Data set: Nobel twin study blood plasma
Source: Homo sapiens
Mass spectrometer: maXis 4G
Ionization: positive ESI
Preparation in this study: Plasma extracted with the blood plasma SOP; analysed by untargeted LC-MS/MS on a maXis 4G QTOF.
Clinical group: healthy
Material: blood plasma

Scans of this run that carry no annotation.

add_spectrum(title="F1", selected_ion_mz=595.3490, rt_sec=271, mz=[104.1080,151.1319,166.0850,179.0863,184.0724,185.0769,186.0911,213.1358,267.1564,272.1512,285.1578,286.1528,301.1528,344.1663,345.1805,346.1861,470.2675,471.2661,475.0925,483.9808,510.1765,574.3102,575.3208,576.3512,592.3187,593.3463,593.3883,595.3480], int=[72,42,65,42,473,44,57,60,54,44,79,42,53,57,537,201,597,120,52,84,41,111,48,42,243,66,45,999])

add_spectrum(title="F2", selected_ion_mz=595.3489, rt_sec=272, mz=[103.0621,104.1035,131.0803,184.0759,285.1678,307.2423,329.1484,345.1831,346.1833,383.0505,419.0138,458.5542,460.8364,470.2635,471.2621,483.9215,497.9736,504.1868,521.0983,550.5557,568.7601,574.3095,575.1749,575.3276,576.3177,592.3252,593.3280,595.3470], int=[87,77,77,606,146,110,127,601,139,100,81,108,94,375,171,81,87,102,77,79,100,108,85,144,119,510,364,999])

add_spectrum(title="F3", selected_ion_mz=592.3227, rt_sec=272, mz=[104.1065,155.0805,176.9842,184.0463,184.0715,256.0672,261.0878,270.2398,313.2006,319.0776,345.1757,356.9772,357.1425,357.8599,428.1555,442.1744,470.1078,470.2210,470.2687,471.2512,510.4982,535.2796,556.2988,574.3081,575.3296,576.3221,590.3126,592.3298], int=[567,152,162,211,940,142,124,131,128,138,377,131,138,128,194,128,166,149,211,156,142,169,166,349,159,239,999,657])

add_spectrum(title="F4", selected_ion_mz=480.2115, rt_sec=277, mz=[122.0942,145.0978,151.1038,154.1208,166.1186,171.1176,188.1416,189.1262,194.0813,199.0680,212.0934,246.1277,271.0853,271.1414,283.2508,287.1364,288.1422,299.1416,302.1696,306.1585,371.1098,373.0725,375.0005,388.9221,410.1301,421.0626,423.2314,480.2154], int=[179,209,149,149,157,138,142,164,317,201,142,164,138,157,246,444,261,813,406,190,283,205,149,194,149,142,153,999])

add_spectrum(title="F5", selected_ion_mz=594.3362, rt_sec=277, mz=[80.9451,104.1058,122.0680,157.0474,166.0668,184.0730,185.0776,202.1088,244.8743,246.1612,255.2121,269.1306,272.1338,334.9943,381.1848,388.0031,394.9449,405.2758,455.1842,471.1496,474.2450,478.6984,552.7766,573.2982,574.2777,574.3138,592.3220,594.3430], int=[86,137,101,84,125,999,156,93,91,89,89,93,84,103,113,115,93,91,91,91,101,93,86,96,158,122,290,300])

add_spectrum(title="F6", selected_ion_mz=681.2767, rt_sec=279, mz=[120.0794,123.0443,127.0344,152.0762,173.0835,177.1062,187.0865,203.0580,205.0976,207.1182,215.0805,267.1108,271.1507,284.1208,285.1154,299.1059,299.1374,302.1189,348.1326,379.1037,511.0637,533.2352,546.2020,631.2526,649.2502,650.2445,651.2627,681.2808], int=[88,118,101,108,101,169,91,133,142,103,91,98,110,160,101,194,268,103,133,93,115,152,133,123,999,378,157,533])

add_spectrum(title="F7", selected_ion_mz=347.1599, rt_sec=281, mz=[97.0637,100.9060,130.0735,157.0538,172.0979,173.0980,187.1216,193.1248,215.0026,215.1147,216.1216,223.0130,225.0984,227.1171,232.0046,247.1424,257.9456,268.0982,269.1256,271.0619,272.9035,297.1237,301.0639,308.0736,315.1375,328.1140,345.0943,345.2289], int=[185,159,172,159,413,280,366,155,189,999,323,177,228,168,207,155,164,211,181,159,181,185,168,177,504,164,194,189])

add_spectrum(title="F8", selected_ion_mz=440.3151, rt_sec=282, mz=[98.0937,107.0479,120.0735,134.0929,140.0347,143.9463,165.0539,166.0744,177.0022,180.1075,199.1193,206.0136,226.1105,232.9946,245.0507,245.1125,255.1626,302.9554,321.2048,357.1695,363.1446,364.0999,382.2694,397.3016,398.0167,399.1090,425.2887,440.3167], int=[150,162,158,204,137,146,133,137,142,221,133,146,137,183,266,204,142,166,146,137,175,142,379,296,146,142,233,999])

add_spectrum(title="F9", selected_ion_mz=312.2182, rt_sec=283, mz=[82.9434,83.0229,85.0291,94.9499,110.0194,123.0423,133.0997,145.0483,150.0354,159.1142,163.0779,185.1480,187.0893,192.0957,195.0688,196.9919,199.1134,205.0329,217.0690,247.1288,251.1255,257.0494,268.0321,270.8933,283.0592,283.1539,310.2075,312.2173], int=[117,175,435,82,85,103,135,122,95,90,95,101,85,125,98,101,93,106,90,93,98,87,140,95,90,101,117,999])

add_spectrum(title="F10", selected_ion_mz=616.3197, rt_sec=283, mz=[79.0547,86.0961,104.1048,184.0729,185.0734,227.1153,227.9184,229.9844,239.0694,245.9437,299.1386,305.1639,309.9494,311.9440,349.9760,427.2936,431.1838,475.9991,478.1923,480.2057,504.2890,518.3196,539.9978,580.3101,583.2200,594.0676,598.3099,614.2923], int=[359,484,585,819,375,437,429,375,375,398,382,406,500,390,390,375,453,375,375,999,507,640,554,515,468,414,578,546])

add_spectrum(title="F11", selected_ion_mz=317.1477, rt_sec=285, mz=[135.0075,159.0474,183.0933,183.1144,195.0952,198.0835,198.1169,209.1172,210.0917,211.1266,212.0905,212.1311,213.1077,225.1026,227.1162,240.1190,241.1364,270.1060,271.1498,272.1122,272.1479,284.1115,285.1263,287.1384,299.1393,300.1401,302.1316,317.1442], int=[45,37,64,37,37,38,66,38,109,51,46,58,65,80,161,94,73,89,49,44,49,58,48,138,999,123,40,61])

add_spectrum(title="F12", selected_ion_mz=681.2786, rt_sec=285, mz=[104.1123,157.0145,168.0663,173.1277,184.9412,210.1285,216.8697,239.1198,254.1495,285.1211,286.1254,299.1398,300.1358,301.1133,317.1321,333.0435,355.1700,369.1508,379.0039,398.9596,429.1620,430.1805,523.0403,535.1838,575.4268,577.2015,584.0085,650.2521], int=[141,117,122,93,98,108,91,151,105,129,146,999,359,141,117,105,105,98,113,96,251,110,93,98,122,101,101,170])

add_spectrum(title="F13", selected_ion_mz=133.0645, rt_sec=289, mz=[79.0541,80.0567,81.0348,86.0587,86.0951,87.0978,90.8686,95.9960,99.0028,105.0715,110.0352,113.9637,122.0206,133.0630], int=[121,146,99,117,541,179,44,187,121,150,143,106,102,999])

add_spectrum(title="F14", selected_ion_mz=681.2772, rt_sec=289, mz=[175.0595,200.0942,211.1241,227.1178,251.1165,255.1124,283.1331,284.1123,299.1415,300.1461,301.1600,351.1324,368.9884,401.2105,411.1496,429.1656,430.1576,455.9716,461.2010,482.1869,492.0270,531.7195,592.1094,609.6533,649.2438,650.2799,674.7421,681.2756], int=[72,67,128,105,70,75,66,87,804,264,76,103,83,66,125,999,106,69,75,112,64,76,69,66,103,95,73,76])

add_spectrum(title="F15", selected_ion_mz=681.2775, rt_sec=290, mz=[123.0818,137.0782,152.0463,225.1026,226.1152,227.1130,239.1176,240.1197,267.1150,271.1456,285.1227,286.1241,299.1374,300.1410,301.1446,323.1394,325.1444,351.1366,393.2155,394.1434,429.1667,430.1760,431.1812,530.2123,649.2545,650.2386,679.3239,681.2717], int=[40,43,40,53,55,60,66,42,37,62,48,81,999,239,53,64,41,57,38,36,791,110,43,40,94,70,54,109])

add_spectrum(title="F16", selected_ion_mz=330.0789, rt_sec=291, mz=[118.9998,134.0032,135.0256,144.1380,161.1335,172.0268,181.0627,199.1188,200.0293,204.0656,213.1318,223.1134,224.0713,224.1161,225.1687,227.0533,228.0929,233.0370,238.0870,251.0876,252.1024,257.0593,258.1161,266.0465,284.0736,304.1093,315.1183,330.0785], int=[54,105,85,54,64,75,51,51,57,53,53,146,81,62,75,53,56,70,129,53,54,53,54,59,130,64,62,999])

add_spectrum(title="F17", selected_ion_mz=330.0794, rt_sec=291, mz=[93.0683,125.1268,129.0679,135.0280,154.0113,158.9991,181.0627,186.0007,186.0385,186.0800,214.1870,215.1093,224.0775,227.0347,234.0850,238.0855,250.0806,252.0495,252.0923,257.0634,269.1091,284.0721,285.9751,286.0560,289.0027,316.8721,323.3397,330.0788], int=[78,71,69,162,76,64,69,76,100,96,73,76,78,64,73,104,75,106,113,87,78,286,65,75,80,89,87,999])

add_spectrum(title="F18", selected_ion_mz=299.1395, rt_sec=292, mz=[80.9496,89.0604,104.1036,113.9633,121.1024,134.0974,146.1002,147.0797,147.1118,153.0925,187.0529,195.1378,198.1177,213.0946,225.0406,225.1102,228.8707,235.0507,238.0610,239.1164,240.0928,240.1232,253.1265,255.1527,260.0127,275.2601,286.9727,299.1404], int=[73,127,117,75,174,94,110,63,75,73,82,91,148,113,91,101,70,103,70,110,120,162,66,120,75,98,113,999])

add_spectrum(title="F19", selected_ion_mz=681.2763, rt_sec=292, mz=[168.0908,190.0901,212.1123,217.1414,225.1049,226.1083,241.0132,246.0486,266.1310,294.8831,299.1382,311.1341,325.0813,334.1394,365.1509,427.8541,429.1563,442.2271,450.2069,507.2979,522.2727,561.2460,566.1110,582.6976,599.9698,636.2537,657.5096,681.2750], int=[142,175,131,135,244,139,131,135,208,131,999,182,281,142,200,226,365,175,219,186,266,160,179,190,168,186,139,171])

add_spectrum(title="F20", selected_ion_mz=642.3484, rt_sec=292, mz=[76.0420,99.0770,159.1130,164.1070,184.0748,202.1187,225.1640,319.2437,337.2502,355.2653,363.1108,373.2843,374.0895,400.2751,411.0789,412.2834,430.2999,431.3128,448.3065,449.3097,456.1501,466.3131,467.3107,489.3221,522.0338,526.5999,574.3054,640.3445], int=[154,126,230,135,334,148,233,120,419,328,123,205,139,120,170,274,999,233,914,844,154,337,180,126,154,164,126,142])

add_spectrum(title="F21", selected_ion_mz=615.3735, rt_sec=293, mz=[104.1059,172.1169,183.1071,184.0712,203.1789,221.0081,231.9118,247.1715,283.2429,299.1539,311.9420,346.1298,365.1513,367.3099,386.3160,443.2812,462.2389,478.2061,500.2376,516.9855,520.0664,543.3435,561.3418,562.3514,582.2426,596.3091,598.3015,613.3461], int=[241,135,135,999,158,129,122,148,195,175,125,125,119,185,241,122,142,129,135,119,129,145,425,181,135,135,135,224])

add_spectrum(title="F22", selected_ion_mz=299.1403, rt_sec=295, mz=[84.0426,96.0865,117.0722,134.0997,135.0647,135.1178,155.1474,175.8524,179.0631,193.0490,195.9157,196.1082,211.1249,212.1252,221.1155,225.0746,225.1016,237.1153,238.1158,238.1476,239.1270,254.1134,257.2485,268.1243,269.1272,271.1375,297.1676,299.1402], int=[85,97,94,97,109,122,142,99,206,162,104,99,122,80,201,129,219,94,157,82,124,147,92,109,89,231,169,999])

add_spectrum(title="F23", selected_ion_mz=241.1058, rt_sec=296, mz=[74.9734,83.0850,88.9339,101.0568,112.0283,123.0800,128.0599,132.8799,145.0986,155.0136,156.1383,157.9505,160.9706,171.9587,173.0588,183.1023,184.1059,185.9765,186.9955,197.9234,210.0874,221.0346,230.1152,233.0454,241.1027], int=[130,307,147,121,186,151,151,104,164,221,268,117,125,112,156,160,164,117,138,138,164,156,173,121,999])

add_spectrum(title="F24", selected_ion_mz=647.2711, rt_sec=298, mz=[104.1065,166.0647,215.0833,225.1002,241.1007,253.0963,255.1144,255.1581,256.1207,269.1270,270.1349,271.1075,283.1074,299.1056,299.1402,300.1432,301.1194,314.1295,325.1197,329.1513,331.1314,504.2065,514.1761,629.2531,630.2593,644.0013,644.3365,647.2801], int=[77,79,99,77,123,385,306,97,76,127,80,214,95,127,474,189,102,126,161,297,173,77,118,173,124,124,79,999])

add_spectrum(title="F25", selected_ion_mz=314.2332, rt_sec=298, mz=[85.0267,95.0416,109.0627,123.0451,134.0723,149.0611,171.0468,175.0281,179.0671,184.9509,193.0845,194.9908,197.0844,209.1554,217.9571,227.1149,237.1118,241.1234,243.1135,253.1458,255.1154,255.1597,279.1361,284.1161,285.1692,299.1468,312.2178,314.2336], int=[619,100,92,138,105,159,92,108,165,92,203,113,108,92,95,135,113,95,92,181,230,116,95,103,95,170,146,999])

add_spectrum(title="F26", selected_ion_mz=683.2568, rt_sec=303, mz=[104.1066,172.0729,187.0760,187.0989,188.0706,190.0816,191.0855,205.0950,213.0673,243.1149,271.1020,299.1354,301.1190,315.1381,333.0987,333.1539,352.2025,377.9926,450.1599,546.2157,620.0663,629.2158,630.2316,649.2518,650.2620,658.0871,681.2811,683.2523], int=[308,437,283,348,552,303,363,552,219,293,283,323,303,253,348,482,224,253,259,482,224,348,303,959,472,263,999,333])

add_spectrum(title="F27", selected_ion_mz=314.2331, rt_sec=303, mz=[85.0273,100.0380,129.0311,134.9636,143.1069,153.1315,169.0849,184.0709,186.0904,188.0881,210.9366,211.0602,213.1025,214.1078,227.1210,231.1079,234.0935,253.1306,255.1121,255.1551,257.2613,269.0627,269.1235,271.2641,287.1407,297.1276,300.1096,314.2338], int=[302,40,27,31,27,32,44,25,26,37,27,40,33,31,65,26,43,49,118,132,26,26,36,28,199,104,25,999])

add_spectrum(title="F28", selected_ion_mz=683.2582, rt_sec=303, mz=[136.0776,146.0626,153.0548,160.0761,163.0785,190.0927,191.0838,200.0944,205.1035,223.9317,235.1101,271.1061,273.1120,299.1065,301.1206,333.1471,429.1667,431.1761,461.1539,506.1341,529.2062,530.1987,566.9768,587.2281,629.2230,631.2205,649.2509,681.2649], int=[190,180,305,240,259,342,180,194,278,264,204,190,194,278,199,398,208,194,546,185,291,185,204,319,476,250,999,606])

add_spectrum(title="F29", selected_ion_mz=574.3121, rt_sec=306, mz=[104.1074,105.1101,184.0731,185.0745,195.1006,209.1253,238.0618,272.2149,278.9522,297.1289,309.2221,318.9811,332.2400,346.1086,362.0143,393.1525,479.0426,483.0008,502.1792,538.2944,540.1819,540.3024,543.2357,555.3522,556.2986,571.3437,572.3145,574.3088], int=[729,192,999,151,151,135,172,176,197,168,180,151,151,164,164,135,143,147,156,737,147,164,151,147,561,258,192,631])

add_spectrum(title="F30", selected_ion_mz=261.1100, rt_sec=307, mz=[82.9439,107.0816,119.0433,137.9611,139.9752,145.0676,171.0978,181.0848,184.9305,193.1184,200.9584,201.0948,202.0419,203.0235,203.1103,219.0344,219.0923,220.8582,227.1122,231.0576,238.0717,239.9281,244.9905,261.1116], int=[119,123,212,89,102,165,127,102,123,161,80,106,144,106,131,131,51,97,195,148,216,47,114,999])

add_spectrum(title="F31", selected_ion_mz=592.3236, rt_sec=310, mz=[104.1061,121.0667,124.9998,129.1027,166.0639,176.9825,184.0729,185.0726,205.0893,210.0147,219.0263,219.9570,258.1161,271.0832,307.9978,311.1795,346.1958,374.1812,391.2242,396.2196,464.2247,465.2243,495.0031,574.3204,575.3096,589.3104,590.3099,592.3270], int=[245,37,72,30,29,37,999,46,32,28,32,37,32,32,28,30,39,29,27,34,75,42,28,44,62,109,179,631])

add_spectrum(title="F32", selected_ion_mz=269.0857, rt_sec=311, mz=[98.9852,121.0274,123.1186,137.0986,163.0277,163.0736,180.1509,181.0481,181.0850,182.0932,189.0441,190.1334,197.1151,209.1182,216.0889,217.0603,217.0735,218.0217,219.0803,235.0565,235.1199,239.0760,241.0779,243.0241,245.0408,248.0788,253.0770,255.1506], int=[87,125,79,184,92,158,77,107,999,215,84,100,176,166,100,89,105,87,120,107,118,156,95,105,82,174,258,102])

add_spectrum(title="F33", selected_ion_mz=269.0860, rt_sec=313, mz=[103.0751,137.0932,139.0090,140.9824,149.0631,151.1081,163.0470,170.1103,172.0885,180.0893,181.0853,182.0948,198.1191,199.0549,212.0266,213.0382,214.9198,215.1423,216.0953,217.0530,223.0999,233.0878,239.0819,248.0448,251.1323,253.0104,253.0792,258.1046], int=[96,155,96,109,81,78,109,112,62,65,999,164,81,118,105,121,56,109,102,127,192,121,118,102,146,65,282,143])

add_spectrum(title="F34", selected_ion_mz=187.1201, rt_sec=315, mz=[84.9559,97.9943,102.9703,116.9489,118.0617,125.9852,126.9934,138.0524,139.0546,143.0714,144.9858,145.0478,145.0990,146.9629,152.9308,152.9859,157.0621,163.0883,163.1137,163.1597,163.9425,163.9636,165.0714,171.1012,187.1223], int=[287,97,82,65,55,116,51,87,113,109,89,43,142,60,27,43,89,99,77,101,111,43,188,77,999])

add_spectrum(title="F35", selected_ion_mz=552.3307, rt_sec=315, mz=[97.0637,104.1066,105.1065,115.9615,124.9970,133.1023,184.0728,237.2511,281.0548,288.0260,307.1579,338.2169,367.9773,369.0988,374.1299,408.4849,452.9669,465.1046,467.0388,483.0712,504.1880,507.5436,518.9998,525.2552,526.9559,534.2979,535.3184,550.7624], int=[97,539,153,158,132,122,999,132,94,109,92,125,130,132,97,94,132,125,130,97,94,94,153,102,117,145,114,114])

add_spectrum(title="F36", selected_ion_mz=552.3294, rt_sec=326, mz=[86.0971,104.1076,105.1091,117.0697,125.0043,126.0096,129.0594,145.0634,149.1299,159.0741,159.1159,165.0997,184.0727,313.2171,341.2087,342.2114,343.2174,357.2791,359.2288,379.2389,452.2488,464.0212,519.0028,529.0048,534.2470,534.3217,535.3284,552.3322], int=[109,311,68,42,46,42,55,57,44,40,57,52,999,96,213,101,47,193,54,54,66,42,41,43,43,257,128,831])

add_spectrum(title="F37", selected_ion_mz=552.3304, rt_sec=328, mz=[81.0691,86.0956,104.1059,105.1079,109.1029,111.0827,124.9979,166.0623,179.1422,181.1251,184.0720,185.0760,261.1428,295.1134,313.1700,341.2171,362.9847,396.2133,437.2521,452.2373,453.2435,478.9905,490.9530,503.0531,534.3223,535.3188,544.0770,552.3318], int=[21,58,330,20,22,22,135,21,25,20,999,106,31,20,22,34,28,20,29,109,23,21,21,21,106,39,22,937])

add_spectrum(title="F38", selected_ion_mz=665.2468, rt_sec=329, mz=[86.0978,102.0525,120.0858,166.0644,187.0885,188.0700,205.0963,207.1176,214.0738,233.0794,241.0976,269.1320,273.0936,294.1349,315.0962,315.1327,333.1145,399.1501,420.2319,425.1274,443.1482,511.2058,529.2011,530.2024,599.0090,631.2542,632.2465,652.4749], int=[328,271,247,228,314,509,243,247,357,266,295,252,295,238,438,999,552,300,247,243,319,295,633,333,266,433,452,385])

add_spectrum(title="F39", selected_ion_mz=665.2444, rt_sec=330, mz=[129.1022,146.0569,160.0749,172.0778,173.0726,188.0684,205.0973,233.0988,243.1136,251.1163,259.1191,269.1286,271.1056,279.1423,281.1044,315.0988,315.1342,316.1331,333.1174,443.1353,461.1482,467.2238,511.2093,528.2065,529.2103,530.2122,587.2062,648.2440], int=[135,131,151,143,133,137,307,197,145,118,147,137,151,155,156,448,566,174,454,358,116,191,499,280,999,315,166,137])

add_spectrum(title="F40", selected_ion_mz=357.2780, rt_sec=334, mz=[85.0274,85.0650,104.0593,105.0673,107.0482,119.0812,123.1152,143.0895,149.1311,155.0828,178.1367,181.1230,181.1559,203.1744,217.1956,221.0218,227.0591,232.0601,243.2254,256.2533,260.1245,273.2221,299.2012,311.0113,333.0536,339.1817,339.2542,357.2800], int=[663,356,307,356,435,317,336,594,326,425,346,346,336,346,504,386,366,376,633,326,366,455,336,415,376,544,366,999])

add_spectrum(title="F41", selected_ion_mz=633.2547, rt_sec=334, mz=[104.1085,119.0884,184.0676,205.1018,208.0223,211.9744,225.1019,241.0941,254.2060,277.1414,283.1082,289.9353,297.1146,299.1375,313.1219,328.9711,339.2524,356.1924,359.2726,399.3102,422.9317,429.1764,472.9275,549.6213,555.1283,571.2653,574.2827,593.7305], int=[281,122,207,274,166,149,146,139,227,142,142,135,135,999,125,142,125,169,132,180,125,132,122,156,224,135,213,135])

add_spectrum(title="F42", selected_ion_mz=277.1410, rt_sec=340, mz=[86.0953,95.0834,109.0613,149.0147,155.0688,201.0456,219.0591,235.0974,235.9955,267.1360,277.1433], int=[57,77,73,73,65,279,57,61,33,102,999])

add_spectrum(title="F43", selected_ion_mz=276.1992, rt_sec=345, mz=[83.0838,101.0594,107.0715,109.1037,124.1188,139.1101,141.0205,158.9729,163.1469,164.1531,171.1189,173.0487,181.1567,182.1572,185.0501,186.9219,191.0597,198.0183,199.1709,209.1456,219.0567,232.9982,258.9516,259.1734,260.1748,261.1714,271.0932,276.1954], int=[54,159,102,83,108,256,89,102,372,162,140,75,318,92,92,67,83,73,86,94,127,170,102,999,334,81,78,83])

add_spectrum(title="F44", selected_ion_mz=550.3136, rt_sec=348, mz=[86.0955,104.1071,109.0981,124.9989,133.9655,153.0062,166.0603,167.0658,172.9529,184.0753,185.0784,186.0767,195.1101,202.8534,215.0759,241.0875,270.9142,317.0814,329.7790,339.1605,345.1873,473.0494,484.1896,509.0408,511.5578,533.3047,547.2749,550.3163], int=[134,358,33,106,32,32,54,32,36,597,31,33,37,34,33,39,36,42,37,35,32,41,35,32,34,45,32,999])

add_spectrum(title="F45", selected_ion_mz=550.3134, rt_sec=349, mz=[86.0966,96.8688,104.1065,124.9929,158.0362,184.0733,188.1076,190.9183,205.0110,223.1612,241.1236,254.9794,257.1027,288.9359,312.0973,374.7774,381.0740,389.2003,390.2322,391.7323,463.2897,508.5027,521.5342,527.1836,532.3204,541.4365,548.0532,550.3173], int=[40,40,255,38,40,978,69,40,57,53,45,51,48,46,42,54,53,50,40,52,40,43,40,40,50,48,58,999])

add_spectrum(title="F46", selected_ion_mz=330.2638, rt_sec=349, mz=[79.0534,85.0281,113.0566,119.0858,128.9915,136.0623,144.1030,149.0978,153.1259,157.0841,161.0960,171.0981,191.1047,213.0477,219.0892,230.1318,233.0650,236.9671,240.0943,262.0400,267.1493,271.1654,271.1925,277.2085,296.9433,313.1733,328.1911,330.2656], int=[36,337,44,36,44,32,81,55,35,43,53,50,39,36,47,32,61,50,31,44,43,38,147,42,35,38,35,999])

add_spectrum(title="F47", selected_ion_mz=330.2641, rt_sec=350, mz=[84.9579,85.0274,86.0318,86.1029,95.0826,99.1176,113.0614,115.0337,145.1029,169.0954,169.1604,180.0887,183.0749,198.1356,199.0763,209.0987,254.1605,269.0524,271.1835,271.2219,274.1814,281.0829,288.1686,289.1075,295.2010,310.9819,328.2174,330.2660], int=[140,934,104,118,121,127,555,127,124,91,104,144,111,134,98,101,98,95,153,118,114,131,104,95,101,134,108,999])

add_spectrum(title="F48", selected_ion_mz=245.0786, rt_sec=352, mz=[102.9898,124.0862,133.9678,141.0917,143.1876,161.9762,163.1077,169.0825,171.0573,181.0314,185.0149,185.0432,191.1079,214.1131,215.1196,228.0296,245.0809], int=[69,102,31,59,78,32,51,42,29,32,62,46,34,54,62,51,999])

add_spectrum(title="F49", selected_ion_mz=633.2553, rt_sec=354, mz=[97.0626,174.0899,183.0959,206.0616,224.0095,224.0798,241.1067,241.1951,255.1104,266.1100,271.1393,277.0685,277.2602,278.8631,284.1187,295.1119,299.1412,300.1407,300.8860,301.1151,310.1031,333.1487,429.1233,457.2543,513.2197,552.3119,602.8851,633.2620], int=[85,69,69,71,68,82,69,85,107,73,75,73,68,87,66,64,544,124,73,174,69,116,69,89,87,66,69,999])

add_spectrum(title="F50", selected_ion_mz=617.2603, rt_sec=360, mz=[209.1056,210.1129,227.1147,241.0965,242.1029,251.1215,257.1275,269.1284,284.1160,285.1225,297.1225,298.1283,299.1431,300.1483,313.1192,314.1204,330.1616,423.1856,438.1977,449.1987,481.2174,581.2441,582.2437,583.2439,599.2503,600.2550,601.2622,617.2634], int=[55,61,41,42,41,55,102,63,92,131,521,124,94,41,378,75,49,50,43,56,73,405,217,71,999,466,94,791])

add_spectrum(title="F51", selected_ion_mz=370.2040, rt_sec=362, mz=[94.0720,95.0831,101.0609,104.1066,109.0604,114.0556,131.0183,131.0821,132.0136,149.0928,153.0534,163.1494,164.1554,181.1815,185.1337,187.1489,254.2135,281.1970,288.9347,303.1413,304.1595,310.1863,320.2011,324.2088,324.2268,351.1938,352.1363,370.2074], int=[126,133,119,140,133,119,119,133,241,189,150,140,140,133,161,129,164,143,129,143,143,255,147,161,164,122,189,999])
